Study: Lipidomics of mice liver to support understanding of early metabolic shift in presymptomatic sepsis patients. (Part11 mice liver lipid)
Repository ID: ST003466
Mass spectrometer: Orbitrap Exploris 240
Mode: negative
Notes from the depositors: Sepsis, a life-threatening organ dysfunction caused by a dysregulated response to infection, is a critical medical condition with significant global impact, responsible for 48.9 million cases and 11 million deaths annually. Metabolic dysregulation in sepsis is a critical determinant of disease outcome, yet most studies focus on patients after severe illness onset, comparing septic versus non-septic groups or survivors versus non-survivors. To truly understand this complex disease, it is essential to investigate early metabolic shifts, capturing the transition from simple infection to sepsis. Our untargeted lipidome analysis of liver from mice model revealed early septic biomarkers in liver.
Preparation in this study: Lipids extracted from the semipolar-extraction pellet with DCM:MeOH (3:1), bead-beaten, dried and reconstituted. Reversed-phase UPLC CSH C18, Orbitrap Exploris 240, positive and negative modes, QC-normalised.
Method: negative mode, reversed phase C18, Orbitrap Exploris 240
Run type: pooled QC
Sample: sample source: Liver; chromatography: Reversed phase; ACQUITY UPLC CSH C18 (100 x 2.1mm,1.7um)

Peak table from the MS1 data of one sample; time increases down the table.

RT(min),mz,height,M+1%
12.78,794.570,4.3e5,-
12.78,1096.055,2.6e5,49
12.85,207.837,2.3e5,-
12.90,610.541,2.8e5,43
12.95,1102.088,1.1e6,70
12.95,1100.089,9.6e5,-
12.95,205.840,2.3e5,-
12.95,882.622,2.3e5,51
12.98,1101.090,8.6e5,-
12.99,1056.091,2.8e5,103
13.02,1105.084,3.1e5,-
13.03,1029.193,1.7e6,-
13.03,1127.170,3.9e5,74
13.03,1055.090,3.0e5,-
13.04,1024.178,4.0e5,-
13.04,806.104,3.2e5,45
13.04,1037.194,2.7e5,83
13.04,1067.135,2.0e5,66
13.04,294.885,1.8e5,-
13.04,972.190,1.8e5,52
13.05,1110.119,4.5e5,100
13.05,1152.019,3.5e5,63
13.05,1162.052,3.0e5,64
13.05,1160.054,2.5e5,87
13.05,1150.023,2.1e5,103
13.06,1142.144,1.2e6,80
13.07,880.142,3.2e5,38
13.08,1063.137,1.3e6,71
13.08,1061.139,1.1e6,98
13.08,1088.153,5.5e5,85
13.10,1152.189,4.5e5,-
13.10,681.512,4.4e5,44
13.10,753.473,3.3e5,43
13.10,752.341,2.5e5,57
13.10,1353.123,1.8e5,-
13.10,1174.197,1.8e5,-
13.10,607.328,1.7e5,-
13.11,1229.205,7.2e5,-
13.11,1232.195,6.7e5,67
13.11,311.169,4.1e5,17
13.11,1181.205,2.9e5,-
13.11,339.200,2.5e5,-
13.11,917.185,2.4e5,-
13.11,1099.199,2.2e5,-
13.11,1293.155,2.2e5,-
13.11,1191.098,2.2e5,-
13.11,919.186,2.1e5,-
13.11,1349.136,1.8e5,97
13.11,1149.094,1.8e5,-
13.13,1292.168,4.1e5,-
13.13,639.127,3.1e5,-
13.13,1087.217,2.5e5,-
13.13,1273.121,2.1e5,-
13.14,1236.145,1.2e6,98
13.14,1190.158,7.1e5,-
13.14,1290.172,5.1e5,-
13.14,1145.089,3.8e5,-
13.15,683.172,8.2e5,-
13.15,1182.124,7.5e5,-
13.17,1220.218,1.5e6,-
13.17,1238.143,1.2e6,-
13.17,745.558,8.5e5,-
13.18,804.196,1.8e6,-
13.18,878.213,1.6e6,43
13.18,227.496,1.0e6,-
13.18,877.209,9.5e5,-
13.18,299.044,9.4e5,-
13.18,1198.163,9.1e5,-
13.18,1112.247,7.6e5,-
13.18,1213.253,7.2e5,95
13.18,310.931,6.8e5,-
13.18,1026.236,6.6e5,-
13.19,1163.212,1.8e6,-
13.19,953.122,1.6e6,86
13.19,304.914,1.5e6,-
13.19,981.117,1.1e6,81
13.19,1134.250,1.1e6,109
13.19,1235.144,1.1e6,-
13.19,1201.156,1.1e6,-
13.19,1133.250,9.8e5,-
13.19,440.889,7.9e5,-
13.19,1098.202,7.0e5,-
13.19,1217.144,5.9e5,-
13.20,744.554,1.8e6,-
13.20,858.622,1.7e6,70
13.20,935.111,1.7e6,-
13.20,242.943,1.2e6,-
13.20,1219.218,9.8e5,-
13.20,898.153,8.5e5,-
13.20,227.492,7.2e5,-
13.20,378.918,6.2e5,-
13.21,922.152,8.1e5,-
13.22,1041.201,4.6e5,-
13.23,1222.185,9.2e5,-
13.23,1185.734,6.4e5,-
13.23,1043.191,4.2e5,-
13.23,662.572,3.3e5,-
13.24,1289.171,9.3e5,106
13.24,1224.183,6.7e5,59
13.24,1215.152,6.4e5,-
13.24,311.169,2.4e5,-
13.25,1189.159,6.6e5,115
13.25,997.076,2.9e5,-
13.25,996.079,2.7e5,-
13.25,995.077,2.3e5,-
13.27,1089.127,1.2e6,-
13.27,843.659,1.1e6,37
13.27,1213.154,1.0e6,-
13.27,1212.156,7.9e5,-
13.27,911.646,2.2e5,-
13.27,832.606,1.7e5,-
13.28,1223.185,1.0e6,-
13.28,951.161,8.3e5,49
13.28,862.558,4.7e5,-
13.28,820.585,4.3e5,-
13.28,1226.178,2.4e5,-
13.28,885.633,1.7e5,-
13.29,1221.184,8.7e5,-
13.29,1057.225,4.8e5,77
13.29,973.189,2.4e5,-
13.29,1273.246,1.9e5,-
13.30,1005.168,1.8e6,64
13.30,949.163,7.2e5,92
13.30,817.644,6.1e5,53
13.30,1033.182,5.5e5,-
13.30,1032.189,5.2e5,-
13.30,1039.210,4.4e5,-
13.30,1084.179,3.8e5,-
13.30,371.066,2.9e5,-
13.30,1274.246,2.7e5,105
13.30,875.201,2.1e5,-
13.31,1216.152,4.0e5,-
13.31,1146.098,2.7e5,86
13.31,1218.141,2.5e5,-
13.31,1077.179,2.0e5,-
13.32,206.973,1.4e6,-
13.32,1293.161,6.9e5,-
13.32,1211.155,6.4e5,-
13.32,1042.200,4.1e5,-
13.32,493.242,3.3e5,-
13.32,210.950,2.6e5,-
13.32,1069.096,2.4e5,65
13.32,1134.233,1.8e5,-
13.33,1240.167,4.9e5,-
13.33,256.955,2.7e5,-
13.34,1214.154,6.8e5,-
13.34,299.002,2.1e5,-
13.35,1294.157,4.8e5,51
13.35,818.157,1.7e5,-
13.36,1233.192,1.1e6,65
13.36,1238.159,5.8e5,110
13.36,1241.169,4.4e5,-
13.36,846.622,2.5e5,-
13.36,1161.145,2.3e5,95
13.36,644.850,1.9e5,-
13.36,1243.166,1.7e5,-
13.37,221.025,3.8e5,-
13.37,372.901,3.4e5,-
13.37,1101.191,3.3e5,-
13.39,1164.217,1.2e6,-
13.39,1181.206,6.2e5,81
13.39,1115.136,3.2e5,-
13.39,1184.200,3.2e5,-
13.39,1163.137,3.0e5,63
13.40,1089.151,1.5e6,95
13.40,1094.149,8.6e5,72
13.40,778.574,6.4e5,47
13.40,1160.054,4.3e5,87
13.40,771.573,3.4e5,-
13.40,491.359,3.0e5,-
13.40,1012.130,2.3e5,-
13.41,953.124,8.5e5,95
13.41,802.576,6.7e5,69
13.41,1093.150,5.6e5,-
13.41,981.116,2.7e5,95
13.41,1152.024,2.6e5,-
13.41,368.889,2.6e5,-
13.41,377.273,2.4e5,-
13.41,232.915,2.3e5,-
13.41,1014.096,2.1e5,-
13.42,744.140,7.7e5,70
13.42,944.204,2.6e5,-
13.42,1067.201,2.5e5,-
13.42,1193.100,2.3e5,-
13.43,743.138,9.3e5,-
13.43,1019.223,9.3e5,100
13.43,1022.221,3.8e5,-
13.44,996.261,7.8e5,70
13.44,995.260,5.9e5,-
13.47,1125.178,4.9e5,76
13.48,1151.189,1.8e6,103
13.48,806.104,1.7e6,-
13.48,1024.179,1.6e6,-
13.48,966.324,4.5e5,-
13.48,1183.199,4.4e5,-
13.48,446.906,3.8e5,-
13.48,936.203,2.7e5,-
13.49,1033.184,1.7e6,88
13.49,896.154,1.5e6,54
13.49,1037.194,1.1e6,71
13.49,881.141,9.3e5,27
13.49,1100.093,7.7e5,-
13.49,921.149,7.5e5,-
13.49,1185.179,7.2e5,118
13.49,1092.059,6.1e5,97
13.49,1040.194,5.2e5,-
13.49,1090.060,5.2e5,98
13.49,1103.170,4.3e5,77
13.49,1055.166,3.2e5,-
13.49,343.994,1.8e5,-
13.50,1102.087,1.2e6,83
13.50,1101.089,8.8e5,-
13.50,1110.117,6.0e5,74
13.50,1009.127,3.5e5,-
13.50,514.893,2.9e5,-
13.50,1219.134,2.6e5,-
13.50,582.881,2.4e5,-
13.50,1053.165,2.1e5,-
13.52,1042.195,3.0e5,-
13.52,231.932,2.9e5,-
13.53,834.190,8.5e5,-
13.53,964.211,7.3e5,-
13.53,1269.226,5.3e5,-
13.53,461.116,3.3e5,-
13.54,833.189,9.0e5,-
13.54,835.188,7.3e5,-
13.54,1278.101,6.7e5,117
13.54,1429.117,3.4e5,83
13.55,316.948,3.0e5,-
13.56,1083.187,1.3e6,57
13.56,950.166,1.2e6,-
13.56,311.169,3.3e5,-
13.57,949.164,1.2e6,-
13.57,922.152,1.2e6,-
13.57,508.876,3.6e5,-
13.58,1072.168,1.7e6,96
13.58,936.111,1.2e6,84
13.58,1012.137,5.6e5,-
13.59,1122.208,1.6e6,-
13.59,1071.166,1.4e6,-
13.59,993.650,1.2e6,-
13.59,935.112,1.2e6,-
13.59,847.646,7.1e5,-
13.59,1221.185,5.4e5,-
13.60,299.044,1.8e6,-
13.60,201.071,1.7e6,-
13.60,227.494,1.1e6,-
13.60,1222.184,8.7e5,86
13.60,567.088,8.6e5,-
13.60,1209.269,5.3e5,-
13.60,293.827,5.1e5,-
13.61,879.214,1.8e6,46
13.61,203.074,1.6e6,-
13.61,1011.134,8.6e5,-
13.61,1131.131,8.4e5,104
13.61,1188.265,6.1e5,-
13.61,1061.639,5.4e5,-
13.61,849.643,5.0e5,-
13.61,521.083,4.5e5,-
13.62,1074.167,7.2e5,-
13.62,833.189,6.9e5,-
13.62,1009.130,6.7e5,-
13.62,821.631,5.9e5,-
13.62,987.630,5.2e5,-
13.64,899.647,1.6e6,54
13.64,861.183,1.5e6,-
13.64,1160.162,1.0e6,-
13.64,908.227,9.7e5,60
13.64,1010.131,7.8e5,-
13.64,789.145,6.2e5,-
13.64,1270.226,6.2e5,-
13.65,1032.158,6.8e5,-
13.65,639.127,6.6e5,-
13.65,967.634,6.4e5,-
13.65,938.107,5.7e5,-
13.65,860.638,4.7e5,-
13.66,1184.199,5.9e5,-
13.66,1264.176,5.1e5,-
13.67,1254.147,3.3e5,-
13.67,1256.146,3.0e5,59
13.67,507.121,2.4e5,-
13.67,1001.172,2.2e5,-
13.67,1187.188,2.0e5,-
13.68,1159.238,1.6e6,110
13.68,1213.157,5.4e5,77
13.68,1227.219,4.2e5,80
13.68,1262.180,2.9e5,-
13.68,1130.262,2.6e5,-
13.68,1275.207,2.3e5,-
13.68,1129.263,1.9e5,-
13.68,1414.159,1.9e5,-
13.69,1290.173,5.9e5,-
13.69,1212.155,3.4e5,-
13.69,1382.216,2.6e5,-
13.69,1253.153,2.1e5,-
13.70,1293.162,2.8e5,63
13.70,1327.102,2.6e5,-
13.70,493.242,2.0e5,-
13.70,780.591,1.8e5,-
13.70,1404.129,1.7e5,111
13.71,206.973,1.2e6,-
13.71,221.025,3.6e5,-
13.71,256.955,2.7e5,-
13.71,683.528,2.4e5,-
13.71,1386.168,2.1e5,-
13.71,299.002,1.8e5,-
13.71,1241.170,1.8e5,-
13.72,1206.061,8.4e5,120
13.72,1216.155,2.4e5,-
13.72,1222.191,2.3e5,-
13.72,210.950,1.9e5,-
13.72,1225.188,1.8e5,-
13.72,1013.128,1.8e5,-
13.73,1065.222,9.7e5,91
13.73,1205.061,6.7e5,-
13.73,1295.109,3.9e5,123
13.73,1251.066,3.1e5,123
13.73,1305.208,2.8e5,78
13.73,1439.075,2.1e5,-
13.73,1441.184,1.9e5,-
13.73,1439.189,1.8e5,-
13.73,249.978,1.7e5,-
13.73,1312.170,1.7e5,-
13.74,1381.219,3.7e5,-
13.74,1416.156,2.3e5,-
13.74,1055.245,2.0e5,-
13.75,1190.218,3.6e5,-
13.75,1379.221,3.1e5,-
13.75,834.189,2.6e5,-
13.75,1325.304,2.3e5,-
13.75,1085.214,2.0e5,-
13.75,1323.304,1.7e5,99
13.77,861.183,1.1e6,66
13.77,1180.199,8.2e5,59
13.77,521.082,8.2e5,44
13.77,661.109,6.3e5,49
13.77,977.231,5.9e5,94
13.77,964.210,5.6e5,-
13.77,1302.206,2.7e5,-
13.77,1027.250,2.0e5,-
13.78,1155.186,1.5e6,64
13.78,1428.119,7.3e5,103
13.78,1193.097,6.5e5,-
13.78,1024.202,5.1e5,-
13.78,1191.099,4.2e5,119
13.78,1337.067,3.3e5,112
13.78,1255.110,3.2e5,73
13.78,514.893,2.9e5,-
13.78,1384.090,2.6e5,-
13.78,368.889,2.5e5,-
13.78,1027.242,2.3e5,-
13.78,1195.098,2.3e5,-
13.78,231.932,2.0e5,-
13.78,1385.075,2.0e5,-
13.78,1025.244,1.9e5,-
13.78,1042.124,1.8e5,-
13.78,232.915,1.8e5,-
13.79,879.123,5.1e5,61
13.79,878.125,5.1e5,-
13.79,1187.178,3.3e5,-
13.79,1185.184,3.1e5,-
13.79,1075.188,3.1e5,103
13.79,1352.119,2.0e5,-
13.79,1040.123,1.9e5,-
13.80,949.163,1.7e6,94
13.80,1039.215,1.3e6,92
13.80,1077.188,4.2e5,61
13.80,1380.222,4.2e5,-
13.80,1204.283,2.8e5,109
13.80,787.074,2.2e5,63
13.81,654.560,1.2e6,67
13.81,1323.106,4.5e5,117
13.82,638.573,1.7e6,50
13.82,628.543,6.3e5,43
13.82,772.586,3.8e5,62
13.82,677.566,1.7e5,-
13.83,854.672,1.5e6,64
13.83,567.088,1.2e6,47
13.83,1009.130,7.2e5,88
13.83,1173.220,6.3e5,-
13.83,844.644,5.4e5,30
13.83,859.690,5.1e5,65
13.83,1057.046,4.7e5,57
13.83,1125.211,3.3e5,108
13.83,1128.206,2.9e5,-
13.83,1013.129,2.4e5,-
13.83,997.077,2.1e5,-
13.83,1433.118,2.0e5,-
13.83,1245.151,2.0e5,95
13.84,1145.094,1.3e6,108
13.84,1101.255,1.1e6,91
13.84,803.105,9.2e5,73
13.84,461.116,9.0e5,-
13.84,893.155,7.1e5,70
13.84,1379.107,5.4e5,125
13.84,1038.235,5.3e5,-
13.84,1114.228,5.2e5,-
13.84,922.660,3.5e5,80
13.84,1194.098,3.5e5,-
13.84,1123.233,2.8e5,-
